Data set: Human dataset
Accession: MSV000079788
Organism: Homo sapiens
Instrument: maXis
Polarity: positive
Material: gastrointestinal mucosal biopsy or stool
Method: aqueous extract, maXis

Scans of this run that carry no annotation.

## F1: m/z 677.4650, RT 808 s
99.0415 ... 47
108.0894 ... 73
115.0766 ... 71
117.0913 ... 78
137.1049 ... 79
150.0920 ... 43
158.1408 ... 47
174.9980 ... 47
175.1318 ... 43
195.1458 ... 100
206.1399 ... 47
233.1765 ... 48
251.0725 ... 42
271.1523 ... 45
339.2768 ... 46
347.1965 ... 91
358.2871 ... 59
389.2394 ... 58
435.2736 ... 53
447.2821 ... 57
453.2881 ... 64
463.2870 ... 85
467.3184 ... 60
494.6760 ... 50
505.3269 ... 73
545.3588 ... 54
554.8582 ... 46
563.3691 ... 78
622.3659 ... 43
624.3932 ... 42
632.6357 ... 47
661.4376 ... 53
673.7828 ... 47
674.5848 ... 47
675.7086 ... 58

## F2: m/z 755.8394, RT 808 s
157.0989 ... 6
166.1329 ... 6
175.1323 ... 9
182.1625 ... 7
186.1229 ... 6
195.1449 ... 6
208.1948 ... 6
215.1525 ... 7
221.1163 ... 6
231.1354 ... 6
271.1588 ... 6
290.1573 ... 7
302.2026 ... 6
331.2129 ... 6
391.2233 ... 6
396.2779 ... 6
416.2208 ... 6
428.5113 ... 6
447.2943 ... 8
467.7978 ... 6
483.2920 ... 6
491.2861 ... 7
496.3506 ... 6
512.3269 ... 10
563.3724 ... 6
621.4087 ... 6
679.4645 ... 9
692.4642 ... 6
737.9708 ... 6
752.4960 ... 9
753.4883 ... 9
753.5766 ... 7
755.8364 ... 100

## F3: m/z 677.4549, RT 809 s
108.0873 ... 8
117.0919 ... 14
137.1049 ... 7
161.0068 ... 5
165.0931 ... 5
175.1359 ... 8
215.8215 ... 5
243.1753 ... 7
301.1760 ... 5
303.1721 ... 7
313.2096 ... 6
347.2073 ... 5
357.2782 ... 9
361.2139 ... 6
371.2352 ... 6
375.2462 ... 5
389.2453 ... 6
394.1928 ... 5
405.2580 ... 5
424.7789 ... 7
433.2790 ... 9
447.2927 ... 10
448.2977 ... 7
453.2849 ... 5
463.2918 ... 6
505.3288 ... 6
506.3384 ... 5
521.3183 ... 8
546.3479 ... 5
563.3643 ... 6
603.3847 ... 5
637.4134 ... 5
638.0836 ... 5
658.1060 ... 8
673.7751 ... 5
677.4530 ... 100

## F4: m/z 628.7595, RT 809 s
108.0871 ... 17
115.0801 ... 9
117.0894 ... 8
123.1204 ... 6
135.1196 ... 6
157.1247 ... 10
159.1371 ... 9
174.0699 ... 7
175.1303 ... 12
199.1042 ... 6
203.1346 ... 6
215.1554 ... 7
216.1667 ... 6
233.1789 ... 8
291.2057 ... 9
351.2300 ... 12
371.2367 ... 8
375.2301 ... 8
389.2401 ... 8
400.7554 ... 7
409.2677 ... 11
433.2792 ... 8
445.2856 ... 6
447.2857 ... 11
468.2973 ... 6
505.3349 ... 8
563.3713 ... 8
564.3818 ... 8
621.4261 ... 9
623.3712 ... 10
625.4648 ... 7
628.7543 ... 100

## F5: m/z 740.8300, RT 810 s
108.0855 ... 10
117.0880 ... 14
159.1435 ... 8
196.1414 ... 9
203.0851 ... 9
233.1767 ... 8
268.1815 ... 11
273.1814 ... 15
291.2126 ... 9
316.6921 ... 9
375.2654 ... 10
395.7591 ... 8
403.2414 ... 9
427.9223 ... 9
453.2898 ... 8
467.8065 ... 8
490.3035 ... 11
491.3190 ... 13
505.3288 ... 9
537.2608 ... 9
666.1307 ... 9
692.1489 ... 10
702.9517 ... 8
711.4639 ... 12
724.4737 ... 9
737.5056 ... 12
738.9719 ... 9
740.8246 ... 100

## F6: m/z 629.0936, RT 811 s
108.0849 ... 4
117.0890 ... 6
157.1224 ... 8
175.1309 ... 12
186.1259 ... 7
233.1721 ... 6
313.1899 ... 8
321.2382 ... 5
351.3178 ... 4
355.2781 ... 4
409.2706 ... 6
409.4196 ... 4
409.7997 ... 5
429.2870 ... 5
433.2876 ... 6
445.2875 ... 4
446.7250 ... 4
447.2919 ... 9
448.2892 ... 5
496.3127 ... 4
525.3503 ... 5
550.3578 ... 4
622.4334 ... 4
626.9794 ... 4
629.0896 ... 100

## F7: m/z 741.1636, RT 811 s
137.1096 ... 4
157.1064 ... 4
175.1310 ... 6
180.1039 ... 4
186.1244 ... 4
203.0978 ... 4
233.1666 ... 5
251.8111 ... 4
309.0499 ... 4
345.8667 ... 4
389.2668 ... 4
409.2668 ... 4
409.7404 ... 4
410.2657 ... 5
432.2852 ... 4
457.2689 ... 4
490.2993 ... 4
490.7974 ... 4
510.3455 ... 5
564.2928 ... 4
598.3194 ... 4
635.4249 ... 6
677.4793 ... 4
683.1322 ... 5
687.4304 ... 4
691.4664 ... 4
700.9430 ... 4
725.4889 ... 6
734.5905 ... 5
735.1138 ... 4
739.3008 ... 4
739.5133 ... 6
741.1588 ... 100

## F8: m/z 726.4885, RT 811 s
108.0851 ... 18
157.1040 ... 26
177.1053 ... 16
186.1189 ... 10
210.1118 ... 10
229.1398 ... 10
235.1650 ... 12
313.1918 ... 16
347.2375 ... 12
379.2238 ... 11
381.2340 ... 13
389.2474 ... 19
405.2462 ... 10
409.2223 ... 13
410.2702 ... 11
446.7923 ... 11
447.0069 ... 10
447.2862 ... 11
449.2582 ... 13
475.7865 ... 10
504.3155 ... 30
508.9825 ... 12
551.3439 ... 21
553.3546 ... 15
574.3743 ... 11
584.0732 ... 10
584.3910 ... 10
621.4114 ... 13
665.4492 ... 14
667.3334 ... 11
682.4529 ... 18
686.4758 ... 11
722.8362 ... 14
726.4888 ... 100

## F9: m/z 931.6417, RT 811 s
115.0771 ... 4
117.0878 ... 3
136.0769 ... 4
137.1038 ... 3
158.1234 ... 3
166.1227 ... 3
175.1317 ... 3
262.1925 ... 3
273.1880 ... 3
313.2005 ... 4
351.2021 ... 3
375.2386 ... 3
387.7432 ... 3
392.2355 ... 3
428.2313 ... 3
431.0364 ... 3
445.2875 ... 4
447.3033 ... 5
447.8235 ... 3
501.8373 ... 3
505.3414 ... 4
563.3582 ... 5
621.4119 ... 3
676.7698 ... 4
679.4363 ... 3
766.2256 ... 4
770.7769 ... 3
786.7333 ... 3
878.6662 ... 3
886.0618 ... 4
893.4110 ... 3
897.6010 ... 3
928.9473 ... 3
929.8174 ... 3
930.1415 ... 3
931.6420 ... 100

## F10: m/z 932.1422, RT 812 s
115.0735 ... 2
117.0935 ... 2
157.1255 ... 3
168.1296 ... 2
175.1329 ... 3
177.1160 ... 3
186.1187 ... 2
215.1472 ... 2
233.1769 ... 4
259.1689 ... 3
285.8142 ... 3
360.2407 ... 2
371.2336 ... 3
389.2531 ... 3
505.3418 ... 3
506.3472 ... 2
563.3659 ... 2
579.9110 ... 2
603.4073 ... 2
679.4518 ... 5
720.0188 ... 2
726.1572 ... 3
727.4932 ... 3
734.7094 ... 2
790.1311 ... 2
795.5416 ... 3
796.5351 ... 3
811.5663 ... 3
827.3701 ... 2
844.5866 ... 4
881.4177 ... 3
911.6086 ... 3
923.8497 ... 3
928.9894 ... 2
929.6429 ... 4
932.1407 ... 100

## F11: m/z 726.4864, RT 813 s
99.0772 ... 5
117.0940 ... 6
140.0334 ... 4
157.1199 ... 6
175.1339 ... 8
186.1108 ... 4
195.7961 ... 4
233.1774 ... 5
253.9379 ... 5
255.0841 ... 4
313.1939 ... 5
389.2519 ... 5
401.2220 ... 4
419.2532 ... 5
438.2788 ... 5
447.2979 ... 9
467.3007 ... 4
468.2976 ... 7
480.7920 ... 4
505.3160 ... 5
541.3468 ... 4
554.8164 ... 4
554.8922 ... 4
591.4075 ... 4
621.4153 ... 5
667.4126 ... 4
696.0725 ... 4
707.4644 ... 4
723.4942 ... 6
723.7351 ... 5
726.4880 ... 100

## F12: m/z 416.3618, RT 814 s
54.9526 ... 2
73.0461 ... 2
97.0644 ... 2
109.0641 ... 2
110.0805 ... 2
117.9564 ... 3
121.0647 ... 3
123.0833 ... 3
137.0585 ... 4
137.1341 ... 2
138.0659 ... 2
149.0997 ... 2
150.0667 ... 16
151.0755 ... 100
152.0796 ... 13
153.0802 ... 5
153.1086 ... 2
162.0693 ... 3
163.0729 ... 4
163.1505 ... 2
164.0838 ... 4
164.1179 ... 2
165.0906 ... 3
173.0606 ... 2
177.0906 ... 12
178.0919 ... 3
179.1069 ... 4
191.1069 ... 18
192.1085 ... 5
205.1215 ... 5
216.0762 ... 2
234.2321 ... 2
334.3172 ... 2
390.1023 ... 2
414.3816 ... 5
416.3637 ... 29

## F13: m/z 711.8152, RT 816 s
108.0873 ... 7
117.0937 ... 4
137.1088 ... 4
174.0674 ... 4
175.1283 ... 4
215.1362 ... 5
217.1072 ... 5
245.1656 ... 4
309.2644 ... 4
333.1719 ... 5
337.2578 ... 4
355.2664 ... 6
388.2393 ... 4
389.2494 ... 7
402.2592 ... 6
402.7624 ... 4
438.2854 ... 6
469.9617 ... 4
505.3343 ... 4
525.8391 ... 5
561.3753 ... 4
563.3730 ... 7
565.3528 ... 6
593.3906 ... 5
636.9687 ... 5
669.6803 ... 4
671.2005 ... 5
679.4722 ... 4
679.6624 ... 4
680.4601 ... 4
689.9377 ... 4
693.4608 ... 4
708.2072 ... 7
708.4816 ... 4
709.1502 ... 8
711.8123 ... 100

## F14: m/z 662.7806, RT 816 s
108.0865 ... 8
158.1360 ... 4
166.1315 ... 7
175.1302 ... 11
215.1449 ... 6
291.2105 ... 8
342.2088 ... 5
352.7332 ... 4
391.2342 ... 6
409.7702 ... 5
433.2659 ... 5
447.2886 ... 9
460.7884 ... 6
477.3060 ... 6
496.8241 ... 4
505.3283 ... 6
564.3719 ... 5
587.4697 ... 5
603.4050 ... 5
622.0389 ... 4
623.4254 ... 6
659.8948 ... 4
660.1892 ... 7
660.4550 ... 6
660.6710 ... 7
660.7203 ... 4
660.7682 ... 4
662.7789 ... 100

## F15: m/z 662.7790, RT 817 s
115.0747 ... 4
120.0477 ... 6
138.0574 ... 4
175.1299 ... 5
186.1169 ... 3
187.0351 ... 3
203.1867 ... 3
233.1746 ... 4
234.1753 ... 3
380.2362 ... 3
389.2407 ... 4
405.3548 ... 5
409.7643 ... 4
433.2919 ... 3
445.2706 ... 5
447.2844 ... 8
485.3149 ... 3
505.3258 ... 7
542.4030 ... 3
547.3646 ... 3
549.3572 ... 4
593.3888 ... 4
621.4028 ... 3
622.0230 ... 3
659.8384 ... 3
659.9253 ... 7
660.1903 ... 5
660.4543 ... 3
660.6766 ... 6
662.7791 ... 100

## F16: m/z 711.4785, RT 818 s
117.0897 ... 6
157.1124 ... 4
166.1356 ... 5
175.1329 ... 7
189.0629 ... 4
194.1205 ... 4
206.1368 ... 7
309.2500 ... 6
313.2791 ... 6
331.2101 ... 8
337.2470 ... 4
389.2361 ... 5
391.2349 ... 6
430.9581 ... 5
466.2971 ... 5
476.3078 ... 5
482.8190 ... 4
504.2970 ... 4
505.3356 ... 8
521.3302 ... 5
533.3346 ... 7
563.3711 ... 5
611.8900 ... 4
623.4153 ... 5
653.4483 ... 7
672.6861 ... 4
680.4377 ... 4
688.7357 ... 4
707.4815 ... 5
707.7361 ... 5
707.9599 ... 8
708.1205 ... 5
708.4506 ... 4
709.8061 ... 5
711.4787 ... 100

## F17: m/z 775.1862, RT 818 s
185.1591 ... 5
227.1289 ... 5
233.1730 ... 6
260.1631 ... 5
337.2041 ... 6
382.1985 ... 5
389.2246 ... 5
409.7800 ... 6
410.2577 ... 5
425.2672 ... 9
436.2627 ... 6
437.2567 ... 6
438.2781 ... 6
455.1436 ... 7
467.2947 ... 6
483.2881 ... 8
498.6592 ... 6
505.3413 ... 6
506.3415 ... 5
519.8520 ... 5
524.3221 ... 5
529.6766 ... 7
549.8165 ... 5
605.4089 ... 6
605.5193 ... 7
667.7759 ... 5
670.7776 ... 5
679.4523 ... 6
680.4510 ... 5
699.4371 ... 6
714.9971 ... 5
716.7920 ... 7
742.4957 ... 6
755.4827 ... 6
773.6067 ... 6
775.1859 ... 100

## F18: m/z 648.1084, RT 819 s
97.0707 ... 19
108.0855 ... 14
115.0752 ... 14
117.0890 ... 12
137.1069 ... 9
151.0860 ... 9
156.0977 ... 9
166.1267 ... 11
175.1308 ... 10
234.1806 ... 9
261.1287 ... 9
277.1396 ... 9
321.2025 ... 9
329.1913 ... 12
343.2253 ... 12
380.7485 ... 13
389.2445 ... 12
433.2779 ... 22
438.2808 ... 12
467.3185 ... 9
491.3151 ... 11
505.3301 ... 10
563.3702 ... 14
564.3829 ... 16
628.7622 ... 9
629.0916 ... 15
645.4259 ... 19
645.6790 ... 13
646.1911 ... 14
648.1027 ... 100

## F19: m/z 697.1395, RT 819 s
108.0866 ... 5
117.0883 ... 13
157.1026 ... 8
157.1274 ... 7
175.1313 ... 8
184.8844 ... 6
205.1535 ... 5
233.1735 ... 5
234.1783 ... 7
244.1647 ... 5
317.1881 ... 6
342.7275 ... 5
343.1811 ... 5
380.2472 ... 10
387.2456 ... 7
405.2473 ... 5
414.3004 ... 5
447.2929 ... 5
489.8145 ... 5
521.3221 ... 7
525.8312 ... 5
554.8723 ... 5
562.8611 ... 5
593.3771 ... 6
621.4200 ... 6
634.2887 ... 5
648.9279 ... 5
651.4177 ... 5
656.9170 ... 6
679.4545 ... 11
694.0919 ... 5
694.5433 ... 6
695.5167 ... 10
695.5629 ... 8
697.1371 ... 100

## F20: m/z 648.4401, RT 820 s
115.0779 ... 3
117.0909 ... 7
150.0920 ... 3
166.1259 ... 5
175.1306 ... 4
186.1215 ... 4
233.1706 ... 4
244.1621 ... 5
331.1693 ... 3
331.2089 ... 3
351.2297 ... 4
372.2502 ... 3
389.2507 ... 4
390.2512 ... 3
447.2851 ... 3
448.2896 ... 3
467.3038 ... 4
488.3267 ... 3
505.3378 ... 5
505.9032 ... 3
506.3356 ... 3
562.3715 ... 3
563.3796 ... 6
564.3810 ... 3
605.3828 ... 3
621.4258 ... 4
622.4285 ... 3
629.4210 ... 3
643.1617 ... 3
645.6567 ... 4
645.9268 ... 4
648.4394 ... 100

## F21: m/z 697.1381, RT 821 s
108.0836 ... 8
115.0769 ... 6
175.1302 ... 5
260.1660 ... 4
291.2145 ... 4
361.2111 ... 5
383.2727 ... 4
390.2040 ... 4
405.2374 ... 5
409.2569 ... 6
419.2493 ... 5
431.2747 ... 4
431.7719 ... 6
437.7850 ... 4
438.2904 ... 7
529.2960 ... 4
599.4636 ... 5
605.3958 ... 6
607.4177 ... 6
610.3889 ... 4
631.8049 ... 4
644.7771 ... 4
649.0915 ... 4
679.4378 ... 5
687.5447 ... 4
693.0507 ... 4
693.4723 ... 4
693.9627 ... 4
694.1399 ... 6
697.1353 ... 100

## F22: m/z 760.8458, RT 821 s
133.0871 ... 6
174.0646 ... 6
176.1371 ... 6
203.0948 ... 6
214.1378 ... 6
215.1233 ... 7
273.1813 ... 8
328.2025 ... 6
344.2214 ... 7
366.7248 ... 7
387.2352 ... 7
395.2405 ... 6
403.2478 ... 8
442.2645 ... 6
445.5309 ... 7
453.7834 ... 6
460.7974 ... 6
461.3077 ... 11
464.0775 ... 7
482.8098 ... 9
490.3154 ... 6
497.0779 ... 7
500.9724 ... 6
564.4107 ... 7
601.0726 ... 6
606.4224 ... 8
621.3979 ... 7
670.4522 ... 8
685.4485 ... 7
707.4477 ... 6
719.0145 ... 6
722.7496 ... 6
741.1422 ... 7
741.1909 ... 6
757.8853 ... 6
760.8450 ... 100

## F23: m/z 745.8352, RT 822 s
99.0811 ... 8
108.0823 ... 6
117.0897 ... 10
175.1308 ... 11
191.1409 ... 6
194.1176 ... 6
197.1134 ... 7
267.1721 ... 6
340.2379 ... 6
371.2451 ... 7
373.2403 ... 8
380.2476 ... 6
388.2371 ... 6
389.2574 ... 6
419.2634 ... 7
447.2914 ... 8
455.2962 ... 7
467.8280 ... 6
474.5803 ... 7
506.3098 ... 9
561.8559 ... 7
565.3616 ... 6
621.4183 ... 11
623.0612 ... 6
680.4454 ... 6
684.8497 ... 7
692.4530 ... 8
739.5346 ... 7
742.5131 ... 6
743.1376 ... 7
743.2694 ... 6
744.2306 ... 7
745.8316 ... 100

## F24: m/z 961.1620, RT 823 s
108.0864 ... 3
159.1310 ... 4
160.1342 ... 4
175.1270 ... 5
186.1243 ... 3
233.1701 ... 5
244.1546 ... 3
273.2209 ... 4
287.1547 ... 4
302.2096 ... 3
331.2198 ... 4
505.3266 ... 6
563.3658 ... 3
567.0049 ... 4
581.2198 ... 3
586.1337 ... 3
682.4872 ... 3
686.4912 ... 3
693.1086 ... 3
701.5699 ... 3
737.5035 ... 7
758.8008 ... 3
795.5476 ... 4
808.4788 ... 3
858.2153 ... 4
902.5832 ... 4
906.6176 ... 3
907.6006 ... 4
919.8248 ... 3
920.3983 ... 3
923.5951 ... 3
933.6260 ... 4
956.6616 ... 3
957.9976 ... 7
958.6848 ... 3
961.1636 ... 100

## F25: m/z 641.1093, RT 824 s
117.0900 ... 40
157.1241 ... 46
175.1320 ... 45
186.1241 ... 75
233.1734 ... 30
313.1951 ... 30
322.1988 ... 42
331.2079 ... 38
351.2234 ... 34
351.7219 ... 49
357.2794 ... 60
371.2293 ... 42
380.2449 ... 63
389.2462 ... 45
400.2626 ... 32
409.2634 ... 47
409.7636 ... 90
438.2830 ... 55
438.7833 ... 70
447.2928 ... 71
448.2883 ... 35
466.2882 ... 31
467.2988 ... 30
467.8061 ... 57
468.3078 ... 35
496.3363 ... 100
496.8308 ... 35
505.3276 ... 54
554.3721 ... 47
563.3745 ... 38
604.4084 ... 30
621.4150 ... 70
638.1482 ... 34
638.7443 ... 38
638.9116 ... 35
639.0944 ... 75

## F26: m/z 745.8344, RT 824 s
108.0834 ... 4
166.1264 ... 6
175.1290 ... 7
273.7014 ... 5
289.1378 ... 5
304.1641 ... 5
334.2515 ... 5
382.2178 ... 5
383.0353 ... 4
409.2564 ... 5
439.2608 ... 5
496.3292 ... 8
496.5591 ... 5
547.3317 ... 5
554.3428 ... 4
603.5359 ... 6
628.7673 ... 6
648.0798 ... 5
683.4807 ... 5
692.7963 ... 6
696.0775 ... 4
696.7995 ... 5
704.2261 ... 5
707.4654 ... 6
713.0717 ... 5
713.6539 ... 5
738.5091 ... 5
742.1615 ... 6
743.3087 ... 5
744.2217 ... 6
745.8356 ... 100

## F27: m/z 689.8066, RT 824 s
115.0724 ... 72
117.0959 ... 80
133.0891 ... 52
149.0771 ... 51
233.1774 ... 83
313.1956 ... 52
317.1869 ... 65
351.7224 ... 67
355.1929 ... 52
380.2403 ... 68
395.2424 ... 51
402.2640 ... 75
415.2707 ... 75
424.2651 ... 63
429.2767 ... 50
430.2888 ... 50
431.2723 ... 69
433.2725 ... 64
436.2585 ... 52
438.2897 ... 72
453.7871 ... 58
459.3309 ... 52
467.3108 ... 65
482.3062 ... 65
482.8263 ... 71
489.3170 ... 57
518.3439 ... 100
525.3290 ... 57
554.8677 ... 79
564.4016 ... 63
594.3826 ... 54
667.7822 ... 54
679.4603 ... 54
687.7928 ... 81
688.1230 ... 70
688.2393 ... 54

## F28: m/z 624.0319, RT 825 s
393.9678 ... 3
455.9850 ... 2
475.9912 ... 3
477.9883 ... 5
540.0056 ... 12
558.0162 ... 4
622.0284 ... 100
624.0303 ... 3

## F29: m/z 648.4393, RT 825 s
117.0916 ... 3
175.1360 ... 2
244.1661 ... 1
313.1968 ... 3
351.2253 ... 2
354.0387 ... 1
380.2387 ... 2
389.2502 ... 2
409.2690 ... 3
438.2941 ... 3
447.2929 ... 5
505.3325 ... 2
506.3327 ... 1
525.3384 ... 2
621.4124 ... 3
622.4156 ... 1
645.6632 ... 2
646.4183 ... 3
648.4382 ... 100

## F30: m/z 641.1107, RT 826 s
108.0854 ... 18
117.0945 ... 20
139.0758 ... 18
157.1260 ... 24
175.1333 ... 22
233.1752 ... 20
273.1655 ... 20
313.1977 ... 24
331.2019 ... 24
342.2206 ... 30
351.2256 ... 30
357.2769 ... 22
371.2356 ... 23
380.2442 ... 55
380.7401 ... 23
389.2487 ... 52
409.2642 ... 69
409.7698 ... 36
437.7792 ... 20
438.2903 ... 45
438.7861 ... 29
447.2879 ... 42
467.3027 ... 100
467.8075 ... 30
468.8145 ... 25
487.3205 ... 21
488.3219 ... 21
496.3290 ... 23
525.3500 ... 38
554.3740 ... 27
563.3859 ... 22
621.4268 ... 20
638.1623 ... 30
638.6895 ... 26
639.0950 ... 24
639.4200 ... 21

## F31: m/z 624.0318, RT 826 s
393.9714 ... 3
455.9868 ... 2
475.9914 ... 3
477.9894 ... 4
540.0051 ... 11
558.0152 ... 4
622.0285 ... 100
624.0328 ... 4

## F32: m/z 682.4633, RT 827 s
108.0878 ... 3
157.0541 ... 4
174.0741 ... 4
220.1675 ... 4
228.8206 ... 4
230.1532 ... 4
237.1529 ... 4
260.1181 ... 4
262.1281 ... 3
300.1891 ... 4
331.2191 ... 5
380.2396 ... 4
428.7257 ... 3
433.2641 ... 4
444.7837 ... 4
447.2886 ... 5
467.3058 ... 5
480.2902 ... 3
518.3431 ... 6
529.2917 ... 4
554.3651 ... 4
563.3618 ... 4
621.4777 ... 4
622.4058 ... 3
629.0789 ... 6
647.4283 ... 4
677.8691 ... 5
679.4343 ... 14
682.4591 ... 100

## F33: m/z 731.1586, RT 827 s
103.0746 ... 4
117.0866 ... 7
119.0873 ... 4
133.0859 ... 4
203.0951 ... 4
281.8543 ... 4
331.2169 ... 4
388.7510 ... 4
389.2421 ... 4
402.2590 ... 4
402.7341 ... 4
406.2685 ... 4
431.2761 ... 4
446.2871 ... 8
447.2862 ... 4
467.3031 ... 4
496.3307 ... 4
508.3137 ... 4
534.3633 ... 4
563.3861 ... 4
621.4024 ... 4
642.4399 ... 4
666.2542 ... 4
673.1246 ... 4
676.9044 ... 4
690.2928 ... 4
699.5140 ... 4
711.1970 ... 4
711.8181 ... 5
727.1322 ... 4
728.2638 ... 4
728.9660 ... 4
731.1609 ... 100

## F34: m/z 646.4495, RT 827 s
117.0912 ... 62
175.1364 ... 75
215.1730 ... 47
233.1711 ... 70
351.2278 ... 56
371.2284 ... 48
380.7446 ... 60
389.2464 ... 64
409.2629 ... 60
438.2835 ... 40
447.2949 ... 68
467.3018 ... 46
467.8325 ... 48
496.3329 ... 39
505.3448 ... 100
524.3419 ... 51
525.3497 ... 48
525.8563 ... 50
554.3569 ... 39
602.4009 ... 38
621.4000 ... 56
621.4164 ... 43
622.4236 ... 46
639.9234 ... 40
643.4613 ... 39
643.7686 ... 81
644.1165 ... 56

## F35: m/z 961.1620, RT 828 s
177.1265 ... 9
186.1216 ... 6
195.0615 ... 6
197.1071 ... 5
244.1736 ... 8
285.1920 ... 6
389.2339 ... 6
445.2540 ... 6
503.3051 ... 8
545.3548 ... 5
597.0446 ... 7
621.4047 ... 5
622.4406 ... 6
665.9358 ... 6
677.4358 ... 6
728.1426 ... 6
731.1477 ... 7
743.2789 ... 7
766.2477 ... 7
776.7396 ... 6
795.5516 ... 10
808.8752 ... 5
818.3326 ... 6
872.6062 ... 6
873.5706 ... 6
874.6239 ... 6
895.9291 ... 5
906.9475 ... 7
911.5804 ... 5
912.6202 ... 6
953.5251 ... 5
957.9507 ... 6
958.2137 ... 5
959.4078 ... 5
959.6172 ... 7
961.1641 ... 100

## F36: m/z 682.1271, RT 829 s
133.0887 ... 3
137.1176 ... 4
157.1226 ... 6
175.1324 ... 4
243.1701 ... 4
251.1292 ... 3
306.1737 ... 3
313.2027 ... 4
315.2029 ... 4
344.2143 ... 4
351.7507 ... 4
371.2426 ... 5
461.2995 ... 4
467.3059 ... 5
496.3361 ... 5
523.9939 ... 4
563.3832 ... 4
624.0793 ... 4
628.7609 ... 4
641.3577 ... 5
645.7432 ... 4
665.4515 ... 5
679.4518 ... 4
679.4879 ... 4
682.1244 ... 100

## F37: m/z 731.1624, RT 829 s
108.0847 ... 10
175.1361 ... 6
233.1752 ... 6
281.1832 ... 4
409.2675 ... 5
435.9467 ... 5
446.2873 ... 5
465.0172 ... 5
467.3039 ... 5
475.2910 ... 4
498.3347 ... 4
554.3617 ... 6
563.3917 ... 4
566.3987 ... 4
637.4096 ... 5
648.1253 ... 5
658.8724 ... 4
679.4359 ... 5
695.4365 ... 5
725.0795 ... 5
726.2000 ... 7
728.2267 ... 5
728.5265 ... 5
728.7282 ... 4
729.0057 ... 5
729.2136 ... 9
731.1563 ... 100

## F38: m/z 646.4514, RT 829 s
117.0916 ... 50
175.1309 ... 35
233.1715 ... 37
255.1541 ... 40
313.1936 ... 40
331.2037 ... 45
342.2220 ... 37
350.2119 ... 44
351.2220 ... 57
371.2385 ... 61
380.2467 ... 33
389.2451 ... 33
438.2799 ... 37
438.2960 ... 52
447.2889 ... 35
496.8330 ... 47
503.3081 ... 33
505.3379 ... 37
524.3539 ... 32
525.3477 ... 62
554.3664 ... 40
563.3843 ... 100
611.4001 ... 38
621.4124 ... 47
624.7616 ... 33
643.4354 ... 78
644.4533 ... 56

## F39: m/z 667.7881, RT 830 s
108.0880 ... 6
117.0918 ... 5
185.1158 ... 3
203.1120 ... 4
215.1630 ... 4
233.1698 ... 5
273.1783 ... 3
310.6647 ... 4
331.2066 ... 4
389.2482 ... 8
409.2712 ... 4
413.7560 ... 4
429.2894 ... 4
433.2805 ... 4
447.2955 ... 8
455.2668 ... 3
467.3036 ... 5
518.3284 ... 4
545.0297 ... 4
563.3750 ... 4
564.3837 ... 4
603.4079 ... 7
621.4199 ... 4
622.0256 ... 7
648.1104 ... 5
648.4351 ... 4
662.4410 ... 4
663.0528 ... 3
667.7849 ... 100

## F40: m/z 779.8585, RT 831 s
99.0791 ... 6
133.0825 ... 7
151.0812 ... 11
166.1305 ... 6
173.1234 ... 7
202.1177 ... 6
209.1293 ... 5
233.1687 ... 5
322.6846 ... 6
324.1950 ... 5
371.2333 ... 6
386.2439 ... 6
429.0020 ... 7
431.7818 ... 6
442.2565 ... 6
447.2920 ... 7
555.3884 ... 7
583.8958 ... 6
605.7468 ... 6
607.4261 ... 8
661.1938 ... 6
662.7761 ... 6
667.7964 ... 6
672.7738 ... 5
716.4848 ... 6
716.9568 ... 6
727.8152 ... 8
731.4977 ... 9
749.5047 ... 7
754.3563 ... 6
769.1042 ... 6
776.8563 ... 6
777.0120 ... 6
777.1614 ... 6
777.5344 ... 8
779.8530 ... 100
